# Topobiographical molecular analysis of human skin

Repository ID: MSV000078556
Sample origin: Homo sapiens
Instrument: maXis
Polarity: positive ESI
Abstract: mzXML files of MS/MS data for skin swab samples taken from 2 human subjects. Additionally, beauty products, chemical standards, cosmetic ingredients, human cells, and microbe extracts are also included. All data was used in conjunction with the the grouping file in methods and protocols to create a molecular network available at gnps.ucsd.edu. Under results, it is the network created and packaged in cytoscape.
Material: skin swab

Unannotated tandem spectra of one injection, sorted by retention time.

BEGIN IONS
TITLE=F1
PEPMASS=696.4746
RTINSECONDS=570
115.108 12
117.090 21
159.132 8
173.153 11
240.150 7
281.243 13
283.261 8
298.738 12
309.275 17
337.102 20
342.253 9
351.214 12
365.126 8
496.065 8
621.415 8
660.480 8
679.459 8
685.026 8
685.510 21
686.004 7
686.512 9
692.890 8
693.529 98
693.748 9
694.032 100
694.537 47
694.618 12
694.964 8
END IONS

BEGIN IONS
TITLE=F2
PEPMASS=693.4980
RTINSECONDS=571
115.109 65
116.110 36
117.090 41
173.151 100
175.128 20
233.176 23
255.230 36
267.001 19
281.245 33
298.736 29
347.289 21
365.127 34
371.235 20
381.109 36
395.238 19
521.212 24
659.116 19
685.012 93
685.515 82
686.019 41
689.530 34
691.010 26
691.440 28
691.506 73
691.573 34
END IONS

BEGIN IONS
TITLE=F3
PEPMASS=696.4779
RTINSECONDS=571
115.112 10
117.090 6
173.153 5
185.138 4
209.159 5
231.196 9
233.172 5
269.710 6
298.745 5
309.273 6
337.103 7
349.244 5
356.787 4
368.255 4
381.108 4
543.395 4
561.414 4
685.015 5
685.517 8
686.077 4
687.482 5
693.531 100
693.915 4
694.034 76
694.530 37
END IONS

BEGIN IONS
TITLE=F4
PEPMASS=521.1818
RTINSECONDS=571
98.981 100
105.068 51
141.164 49
142.169 46
177.082 66
205.102 46
216.928 49
239.142 83
270.279 46
278.283 46
315.188 49
329.129 54
362.910 46
365.285 46
378.988 54
379.289 95
380.302 59
389.766 46
409.256 46
495.317 51
512.877 63
518.421 54
519.381 46
519.441 39
END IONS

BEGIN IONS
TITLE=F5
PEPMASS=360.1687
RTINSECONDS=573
105.032 25
106.034 3
163.074 100
164.076 14
END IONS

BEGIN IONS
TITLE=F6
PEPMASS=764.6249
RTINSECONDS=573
95.082 9
107.084 8
141.116 10
147.111 9
174.152 9
196.100 8
224.173 10
243.173 8
251.184 11
283.260 100
284.264 36
307.255 13
323.292 9
330.237 10
339.031 8
342.205 8
351.201 8
365.133 19
405.344 10
463.296 9
481.891 9
485.284 9
555.389 9
593.447 8
639.455 9
678.455 10
762.557 10
762.627 12
END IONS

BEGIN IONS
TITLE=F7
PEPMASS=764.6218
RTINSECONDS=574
101.091 8
121.094 7
131.084 7
133.097 9
177.111 7
215.151 8
253.148 8
254.145 7
261.105 7
280.124 7
281.239 8
283.261 100
284.265 19
289.268 7
307.261 12
338.102 8
357.150 9
366.130 7
382.099 7
418.258 7
477.320 7
481.359 7
496.362 7
529.708 8
566.427 7
596.464 8
634.473 7
760.568 7
END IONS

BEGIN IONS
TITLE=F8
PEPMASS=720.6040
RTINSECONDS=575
107.089 9
133.082 8
135.110 8
159.112 8
187.132 8
233.174 8
235.054 8
269.234 10
271.280 9
279.196 9
283.260 100
284.266 26
285.265 13
307.257 25
309.277 16
323.223 8
365.134 17
373.286 8
381.105 19
399.177 10
412.250 8
443.826 10
545.222 8
716.592 12
717.367 9
717.504 15
718.603 19
719.039 10
END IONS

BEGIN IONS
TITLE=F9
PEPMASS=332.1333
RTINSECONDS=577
105.032 54
105.068 5
107.963 5
109.100 6
139.114 6
149.058 100
150.060 14
151.062 4
151.092 5
195.105 5
209.113 5
265.965 5
277.183 6
295.202 6
297.193 5
297.241 5
END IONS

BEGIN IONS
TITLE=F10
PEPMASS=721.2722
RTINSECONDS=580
95.084 8
127.149 7
177.091 8
191.123 7
192.147 8
271.260 8
283.261 100
284.261 26
294.127 7
294.970 7
299.181 7
305.243 7
307.266 10
309.258 8
313.281 11
378.230 9
381.112 12
382.110 7
405.840 8
418.897 8
655.477 7
717.429 13
717.526 11
718.540 16
718.581 13
718.619 16
719.417 10
719.523 12
END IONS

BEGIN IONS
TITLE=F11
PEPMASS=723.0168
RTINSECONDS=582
115.109 12
117.089 17
137.093 7
141.097 8
157.125 8
167.112 7
173.157 10
175.133 7
177.092 7
209.154 8
233.180 7
245.130 7
277.928 7
283.261 100
284.263 32
285.267 8
313.195 12
327.757 7
337.100 18
365.137 19
381.111 9
541.871 7
599.272 9
714.036 12
720.633 26
721.218 8
721.316 84
721.484 7
END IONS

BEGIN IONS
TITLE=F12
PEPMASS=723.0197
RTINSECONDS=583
111.113 9
115.110 13
117.091 10
173.151 22
177.084 14
233.083 9
233.176 17
270.225 9
280.190 10
283.261 100
284.212 9
284.267 27
337.104 15
365.136 18
366.135 13
379.149 11
381.111 24
382.119 9
427.299 11
445.301 9
656.842 9
685.440 11
717.013 10
719.615 10
720.630 47
721.319 81
721.444 11
END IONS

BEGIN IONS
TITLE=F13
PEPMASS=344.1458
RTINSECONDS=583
105.032 49
123.935 7
163.074 100
164.078 15
165.074 5
171.099 6
175.958 8
217.042 7
257.915 6
275.198 7
293.187 8
328.210 7
END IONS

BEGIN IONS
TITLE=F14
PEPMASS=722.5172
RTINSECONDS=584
117.090 22
163.079 7
173.148 29
231.189 13
233.178 12
283.261 100
284.259 17
289.235 10
298.751 7
337.105 17
365.132 15
379.159 10
381.105 21
670.487 6
689.542 7
709.044 7
714.552 12
719.888 7
720.555 7
720.635 63
END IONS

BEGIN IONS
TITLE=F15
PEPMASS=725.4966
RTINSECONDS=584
107.963 7
115.111 14
117.090 10
171.123 8
173.151 17
231.196 10
269.714 13
283.255 14
284.264 7
337.101 12
381.108 8
383.111 12
415.223 7
427.285 8
714.038 18
714.537 10
715.031 9
716.510 9
717.503 8
721.319 11
721.635 10
722.322 20
722.478 9
722.552 100
722.634 13
723.050 79
723.319 14
723.555 81
END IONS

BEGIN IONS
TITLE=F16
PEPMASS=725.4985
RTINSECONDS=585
115.110 8
117.089 5
173.152 9
231.195 4
234.176 4
272.198 3
283.262 4
284.266 4
285.268 3
337.100 9
347.285 4
381.108 9
382.106 5
411.364 4
445.319 4
714.031 4
714.543 10
715.040 9
716.529 4
717.017 5
718.717 5
721.316 4
722.325 14
722.551 100
723.051 80
723.318 5
723.555 56
END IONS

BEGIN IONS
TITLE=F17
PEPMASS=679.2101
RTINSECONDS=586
283.260 2
337.103 60
338.106 10
339.110 3
365.134 100
366.136 27
367.138 4
676.479 2
676.611 3
END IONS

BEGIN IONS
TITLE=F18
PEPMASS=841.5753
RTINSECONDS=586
115.110 9
117.091 14
118.093 10
150.092 11
173.152 36
174.157 9
226.953 9
227.197 14
231.194 20
233.176 13
242.228 9
243.179 11
272.230 9
290.151 9
337.103 21
361.208 9
365.126 9
370.257 9
447.318 10
473.345 11
498.872 9
549.343 9
634.874 10
838.132 10
838.633 100
839.142 70
839.216 9
839.634 73
END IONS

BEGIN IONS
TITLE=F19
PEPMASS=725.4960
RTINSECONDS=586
115.109 7
117.090 11
173.151 13
174.156 3
175.129 4
231.196 5
233.172 5
284.265 4
298.735 3
337.103 7
365.135 5
381.107 9
382.109 4
429.287 2
714.033 5
714.535 6
715.036 4
717.530 2
721.315 4
721.633 6
722.322 7
722.411 2
722.552 100
722.633 3
722.720 3
723.053 96
723.327 3
723.555 53
END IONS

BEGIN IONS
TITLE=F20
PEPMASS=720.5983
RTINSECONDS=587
115.108 24
117.088 11
173.152 37
174.157 13
175.134 18
203.165 14
214.153 19
231.194 31
233.175 34
243.173 33
269.717 34
270.214 27
272.195 27
283.261 100
284.263 37
289.236 22
291.214 10
298.740 24
299.239 20
301.221 13
327.762 12
381.105 17
385.810 11
463.356 15
483.350 11
714.038 13
714.541 22
715.029 13
END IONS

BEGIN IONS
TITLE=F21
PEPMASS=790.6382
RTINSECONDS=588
95.083 14
99.043 11
141.109 10
175.949 11
177.114 11
183.098 11
198.124 13
200.854 11
215.183 11
221.159 10
226.947 10
244.166 13
250.205 15
284.805 11
309.275 100
310.275 45
337.097 15
404.204 10
475.294 10
516.703 11
522.453 13
523.458 11
617.398 10
660.828 11
705.074 11
709.002 12
720.547 11
788.581 12
END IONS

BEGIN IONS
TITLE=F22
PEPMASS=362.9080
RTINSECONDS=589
103.141 5
105.031 55
106.036 18
158.963 9
163.074 100
163.109 5
164.077 32
164.104 6
165.076 9
221.050 6
226.946 5
227.981 6
243.098 10
244.101 5
267.150 6
360.385 5
END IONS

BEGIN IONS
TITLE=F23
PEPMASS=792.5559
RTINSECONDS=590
107.083 7
115.069 7
116.078 7
137.095 9
141.112 9
167.967 9
173.152 9
209.108 8
225.106 11
226.949 8
229.112 7
269.717 7
309.275 38
310.280 17
336.934 8
337.094 7
395.245 7
448.274 7
477.807 8
487.828 7
511.307 8
550.519 9
660.199 7
695.876 7
703.517 7
723.540 7
777.551 8
790.676 100
END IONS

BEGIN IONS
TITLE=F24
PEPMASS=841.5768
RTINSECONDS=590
99.078 11
115.109 18
117.090 9
144.937 9
173.151 18
231.192 17
243.936 9
251.209 9
255.056 9
261.298 9
282.194 9
304.955 9
350.255 9
365.129 11
371.236 11
383.235 9
429.274 15
430.910 9
502.387 9
522.858 10
664.617 10
702.885 11
788.606 10
817.763 9
831.523 9
838.634 68
839.136 100
839.635 40
END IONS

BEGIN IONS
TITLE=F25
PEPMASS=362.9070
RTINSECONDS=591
105.031 27
106.037 7
151.093 5
158.964 11
163.073 100
164.078 26
165.078 6
173.948 5
226.959 6
243.095 10
273.199 5
288.238 5
319.186 5
339.885 6
347.314 6
END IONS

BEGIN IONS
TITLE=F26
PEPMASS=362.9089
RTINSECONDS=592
105.032 48
106.036 42
107.039 6
115.084 8
133.090 8
135.112 9
158.963 26
163.075 100
164.075 24
226.952 14
227.951 8
243.102 17
361.232 8
361.269 12
361.329 10
END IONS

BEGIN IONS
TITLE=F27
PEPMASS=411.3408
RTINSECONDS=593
92.057 32
105.035 44
107.966 62
141.111 38
144.935 30
177.090 100
178.097 32
201.110 35
210.104 29
215.148 39
243.941 35
250.159 29
252.054 53
273.022 38
273.167 32
275.267 33
340.864 36
371.157 39
377.192 29
395.269 35
409.141 20
END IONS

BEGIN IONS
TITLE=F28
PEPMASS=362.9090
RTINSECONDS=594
105.032 44
106.040 7
151.093 8
158.960 9
163.074 100
164.077 45
221.124 8
224.933 7
226.948 33
295.927 7
314.846 7
323.251 8
340.848 6
343.152 13
344.151 14
END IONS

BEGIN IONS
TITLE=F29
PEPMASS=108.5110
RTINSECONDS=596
90.007 50
98.011 41
99.013 100
100.011 56
102.037 32
END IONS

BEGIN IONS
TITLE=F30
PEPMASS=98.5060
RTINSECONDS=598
90.006 100
END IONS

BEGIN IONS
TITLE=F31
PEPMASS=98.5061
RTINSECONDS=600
89.005 48
90.005 100
END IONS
